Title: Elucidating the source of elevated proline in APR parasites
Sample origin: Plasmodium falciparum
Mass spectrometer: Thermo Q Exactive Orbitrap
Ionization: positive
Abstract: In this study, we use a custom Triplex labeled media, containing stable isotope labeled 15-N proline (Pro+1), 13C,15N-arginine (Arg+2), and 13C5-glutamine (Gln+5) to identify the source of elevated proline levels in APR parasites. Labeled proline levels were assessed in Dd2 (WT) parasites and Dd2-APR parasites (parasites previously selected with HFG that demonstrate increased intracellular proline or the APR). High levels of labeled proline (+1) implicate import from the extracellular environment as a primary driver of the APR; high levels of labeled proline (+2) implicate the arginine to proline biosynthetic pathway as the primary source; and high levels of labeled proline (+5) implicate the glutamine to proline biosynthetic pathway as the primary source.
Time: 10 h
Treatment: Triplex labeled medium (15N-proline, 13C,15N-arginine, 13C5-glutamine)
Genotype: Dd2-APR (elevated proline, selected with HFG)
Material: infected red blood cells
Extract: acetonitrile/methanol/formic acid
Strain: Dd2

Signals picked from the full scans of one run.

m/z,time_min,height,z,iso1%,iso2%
239.007,7.92,9.3e5,-,-,-
368.186,7.92,4.6e6,1,14,4
118.065,7.93,1.2e6,-,-,-
130.086,7.94,1.3e7,1,7,1
100.076,7.95,1.2e7,-,-,-
135.067,7.96,3.8e6,-,-,-
469.197,7.97,8.6e5,1,27,-
231.098,7.98,2.2e6,1,8,-
390.192,8.00,9.5e5,1,8,3
483.213,8.00,1.1e6,1,23,-
124.087,8.01,2.4e6,-,-,-
117.068,8.01,1.7e6,-,-,-
100.076,8.02,1.3e7,-,-,-
152.093,8.02,1.2e7,-,-,-
147.077,8.02,3.7e6,1,6,-
88.058,8.02,9.1e5,-,-,-
135.067,8.02,1.7e7,-,-,-
130.050,8.02,5.4e6,1,6,-
196.057,8.02,1.1e6,-,-,-
169.059,8.02,8.3e5,1,9,-
245.114,8.03,5.0e6,1,11,1
174.075,8.03,2.9e6,-,-,-
354.170,8.03,1.4e6,1,10,31
190.049,8.03,1.0e6,-,-,-
117.074,8.04,1.7e6,-,-,-
117.074,8.05,2.3e6,-,-,-
70.065,8.05,8.9e5,1,10,-
118.066,8.05,1.0e6,-,-,-
142.948,8.06,1.1e6,-,-,-
117.068,8.07,7.4e6,-,-,-
116.071,8.07,4.8e7,1,6,33
70.065,8.07,9.7e5,-,-,-
142.948,8.08,1.2e6,-,-,-
117.074,8.08,2.3e6,1,4,1
100.076,8.09,1.2e7,-,-,-
262.907,8.09,8.3e5,-,-,-
117.074,8.11,1.1e6,-,-,-
203.139,8.12,2.4e6,1,9,-
385.129,8.12,8.9e5,-,-,-
117.068,8.12,1.9e6,-,-,-
247.167,8.13,1.3e7,1,13,-
124.087,8.14,5.9e6,-,-,-
104.107,8.15,8.3e6,-,-,-
142.948,8.15,1.0e6,-,-,-
104.107,8.17,5.5e7,1,6,-
187.108,8.17,1.6e7,1,8,1
190.108,8.17,1.9e6,1,9,-
118.071,8.18,1.3e6,-,-,-
118.065,8.18,9.7e5,-,-,-
164.930,8.18,1.1e6,-,-,-
100.076,8.20,1.2e7,-,-,-
105.110,8.20,5.8e6,1,3,-
100.076,8.21,1.3e7,-,-,-
104.107,8.21,1.2e8,1,5,-
104.107,8.23,1.2e8,1,5,-
139.988,8.28,1.7e6,1,6,-
218.139,8.28,1.2e6,1,10,-
217.119,8.28,1.1e6,1,10,-
90.055,8.28,1.0e6,-,-,-
184.986,8.29,1.8e6,-,-,-
154.059,8.29,8.5e5,1,7,-
132.077,8.29,6.7e7,1,4,-
136.048,8.30,9.5e5,-,-,-
160.133,8.30,5.3e6,1,9,-
90.055,8.30,1.2e6,1,3,-
154.059,8.30,9.6e5,1,6,-
124.087,8.33,9.0e5,-,-,-
100.076,8.34,1.3e7,-,-,-
118.065,8.43,1.2e6,-,-,-
100.076,8.45,1.3e7,-,-,-
255.101,8.47,1.1e6,1,10,4
100.076,8.48,1.2e7,-,-,-
262.129,8.53,1.4e6,1,13,2
128.019,8.54,9.3e5,-,-,-
151.036,8.59,1.1e7,1,11,14
128.019,8.60,4.7e6,1,4,16
110.009,8.60,2.6e6,1,3,15
94.045,8.60,1.0e6,1,5,-
169.046,8.61,1.7e6,1,13,15
100.076,8.63,1.2e7,-,-,-
205.127,8.63,2.2e6,1,6,-
246.172,8.63,9.6e5,-,-,-
204.123,8.64,2.2e7,-,-,-
262.165,8.68,1.1e6,1,12,-
144.982,8.70,2.0e6,1,4,45
100.076,8.71,1.2e7,-,-,-
146.118,8.73,1.0e7,1,8,-
100.076,8.75,1.3e7,-,-,-
118.086,8.75,8.6e5,-,-,-
84.960,8.76,3.0e6,1,1,-
167.013,8.78,6.1e6,1,6,-
125.986,8.78,1.1e7,1,3,1
143.997,8.78,4.0e6,-,-,-
185.024,8.78,1.1e6,1,6,-
84.960,8.80,3.0e6,-,-,-
162.113,8.81,1.1e7,1,8,1
188.128,8.81,1.0e6,1,11,-
84.960,8.87,2.0e6,-,-,-
84.960,8.89,1.8e6,-,-,-
131.118,8.90,5.5e6,1,6,-
118.086,8.93,4.4e7,1,5,-
100.076,8.93,1.3e7,-,-,-
140.068,8.93,3.0e6,1,5,-
100.076,8.97,1.3e7,-,-,-
118.086,9.12,1.5e6,-,-,-
125.986,9.13,2.3e6,-,-,-
144.102,9.18,1.5e6,-,-,-
177.120,9.19,7.1e7,1,5,-
175.119,9.19,9.6e6,1,18,5
130.098,9.19,8.5e5,1,7,-
118.071,9.19,8.5e5,-,-,-
664.117,9.20,1.1e6,1,27,9
125.986,9.22,2.0e6,-,-,-
110.071,9.22,9.6e5,-,-,-
100.076,9.25,1.3e7,-,-,-
156.077,9.29,1.2e7,1,0,1
110.071,9.29,2.8e6,-,-,-
157.080,9.29,8.7e5,1,9,-
178.059,9.31,9.2e5,-,-,-
117.087,9.34,1.0e6,1,5,-
118.071,9.34,4.3e6,1,5,1
135.098,9.34,2.7e6,-,-,-
125.986,9.39,1.6e6,-,-,-
72.081,9.41,3.1e6,-,-,-
130.087,9.41,2.8e6,-,-,-
72.081,9.42,3.9e6,1,6,3
73.078,9.42,2.0e6,1,5,-
90.104,9.42,1.4e6,1,5,-
89.107,9.42,9.8e5,1,5,8
130.087,9.44,4.0e6,1,6,-
147.113,9.44,4.0e6,1,0,1
100.076,9.44,1.2e7,-,-,-
229.155,9.48,1.9e6,1,13,-
213.099,9.51,2.7e6,1,12,-
100.076,9.52,1.2e7,-,-,-
265.112,9.66,8.8e6,1,12,4
122.071,9.66,5.0e6,1,7,-
100.076,9.67,1.3e7,-,-,-
144.048,9.67,1.7e6,1,5,4
234.182,9.70,9.3e5,1,9,-
203.151,9.80,2.2e6,-,-,-
188.176,9.81,1.4e6,-,-,-
100.076,9.89,1.3e7,-,-,-
241.155,9.89,1.3e6,1,13,-
100.076,9.92,1.3e7,-,-,-
125.986,9.96,1.1e6,-,-,-
100.076,10.00,1.3e7,-,-,-
100.076,10.16,1.3e7,-,-,-
399.145,10.22,4.6e6,-,-,-
229.155,10.26,8.4e5,1,11,-
100.076,10.29,1.3e7,-,-,-
175.144,10.32,1.5e6,1,11,-
198.124,10.36,2.2e6,1,10,-
100.076,10.39,1.3e7,-,-,-
258.110,10.50,4.1e6,1,9,1
280.092,10.50,1.0e6,1,10,-
100.076,10.50,1.3e7,-,-,-
112.112,10.64,3.9e6,-,-,-
146.165,10.67,7.0e7,1,7,1
129.139,10.67,1.4e7,1,8,-
147.162,10.67,5.7e6,1,8,-
112.112,10.67,4.2e6,1,8,-
72.081,10.67,1.2e6,-,-,-
100.076,10.69,1.3e7,-,-,-
118.065,10.69,1.1e6,-,-,-
118.065,10.70,1.2e6,-,-,-
72.081,10.72,9.5e5,-,-,-
100.076,10.73,1.3e7,-,-,-
130.142,10.74,8.1e5,-,-,-
72.081,10.75,1.0e6,-,-,-
100.076,10.83,1.3e7,-,-,-
100.076,10.84,1.3e7,-,-,-
246.182,10.90,1.1e6,-,-,-
100.076,10.94,1.3e7,-,-,-
100.076,11.01,1.3e7,1,6,-
100.076,11.04,1.3e7,-,-,-
129.139,11.08,5.7e6,-,-,-
242.642,11.08,2.2e6,2,24,-
100.076,11.09,1.3e7,-,-,-
100.076,11.14,1.3e7,1,0,-
100.076,11.20,1.3e7,-,-,-
100.076,11.30,1.3e7,-,-,-
189.160,11.30,1.1e7,1,10,-
100.076,11.41,1.3e7,-,-,-
100.076,11.43,1.3e7,-,-,-
100.076,11.46,1.3e7,-,-,-
125.986,11.47,9.6e5,-,-,-
179.129,11.53,4.7e6,2,19,-
357.250,11.53,2.6e6,1,19,2
179.630,11.54,8.7e5,-,-,-
100.076,11.60,1.2e7,-,-,-
100.076,11.66,1.3e7,-,-,-
100.076,11.69,1.3e7,-,-,-
184.074,11.71,3.5e7,1,6,-
206.056,11.72,3.5e6,-,-,-
125.986,11.74,9.2e5,-,-,-
100.076,11.80,1.3e7,1,0,-
185.129,11.80,1.1e6,2,24,-
100.076,11.82,1.3e7,-,-,-
100.076,11.89,1.2e7,-,-,-
